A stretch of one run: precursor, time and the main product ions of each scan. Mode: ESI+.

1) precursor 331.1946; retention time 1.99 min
{"mz": [329.1945],
 "rel": [1000]}

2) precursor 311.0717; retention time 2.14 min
{"mz": [92.0510, 108.0467, 125.0587, 127.0517, 141.0544, 154.0627, 156.0129, 156.0793, 157.0797, 173.0605, 218.0249, 230.0808, 245.1057, 246.1072],
 "rel": [359, 768, 64, 68, 102, 181, 202, 1000, 89, 165, 237, 150, 507, 71]}

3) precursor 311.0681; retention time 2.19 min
{"mz": [92.0500, 108.0460, 109.0509, 127.0538, 141.0534, 154.0637, 156.0123, 156.0762, 157.0256, 173.0526, 218.0205, 230.0787, 245.1025, 246.1065],
 "rel": [202, 612, 97, 140, 84, 64, 169, 1000, 69, 118, 273, 72, 289, 127]}

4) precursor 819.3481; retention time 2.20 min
{"mz": [110.0727, 120.0813, 129.1029, 143.1157, 159.0895, 187.1427, 195.0841, 229.0862, 231.1188, 241.1325, 251.1449, 272.1278, 282.1408, 300.1249],
 "rel": [142, 729, 1000, 160, 338, 206, 128, 193, 165, 145, 135, 188, 168, 225]}

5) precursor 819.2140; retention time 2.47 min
{"mz": [110.0723, 120.0819, 121.0861, 129.1030, 130.1046, 141.1021, 159.0923, 187.1450, 193.1037, 229.0884, 231.1107, 240.1327, 300.1211, 392.1360],
 "rel": [381, 1000, 161, 816, 219, 162, 332, 201, 175, 181, 153, 201, 283, 185]}

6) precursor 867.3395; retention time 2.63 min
{"mz": [110.0720, 114.0543, 120.0826, 129.1029, 130.0673, 159.0908, 197.1301, 215.1426, 230.1137, 235.1092, 240.1348, 298.1729, 300.1402, 398.2165],
 "rel": [428, 193, 745, 1000, 204, 266, 175, 186, 260, 195, 219, 177, 202, 246]}

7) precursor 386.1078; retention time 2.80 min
{"mz": [92.0497, 106.0671, 125.0645, 133.0715, 202.1003, 214.0870, 215.0938, 229.1099, 230.1152, 231.1236, 232.1302, 293.0752, 305.1249, 320.1519],
 "rel": [31, 58, 42, 40, 40, 46, 85, 1000, 314, 315, 73, 69, 35, 139]}

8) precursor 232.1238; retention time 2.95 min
{"mz": [160.0743, 161.0786, 175.1054, 176.0732, 188.0731, 189.0799, 203.0927, 204.0990],
 "rel": [122, 58, 203, 53, 1000, 52, 240, 245]}

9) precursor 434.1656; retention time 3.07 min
{"mz": [107.0879, 119.0875, 120.0833, 135.0799, 242.0893, 281.1385, 303.1200, 309.1244, 418.9570],
 "rel": [149, 1000, 180, 494, 145, 122, 220, 169, 145]}

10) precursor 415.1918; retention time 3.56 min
{"mz": [95.0522, 103.0535, 105.0695, 107.0877, 123.0844, 133.0650, 134.0721, 281.1396, 371.2206],
 "rel": [33, 66, 171, 43, 77, 1000, 137, 70, 49]}

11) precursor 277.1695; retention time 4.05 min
{"mz": [131.0865, 133.0962, 179.1077, 217.1599, 219.1387, 221.1170, 235.1703, 236.1714],
 "rel": [35, 31, 191, 80, 104, 100, 1000, 162]}

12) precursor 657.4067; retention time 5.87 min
{"mz": [107.0497, 149.0612, 163.1140, 219.1757, 267.1222, 268.1257, 323.1858, 324.1892, 415.1751, 416.1709, 471.2347, 472.2400, 527.2949, 528.2993],
 "rel": [103, 98, 323, 201, 1000, 167, 994, 221, 340, 93, 203, 60, 222, 65]}

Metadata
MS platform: micrOTOF-Q II
Run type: blank
Dataset: Determinants of Chagas disease progression
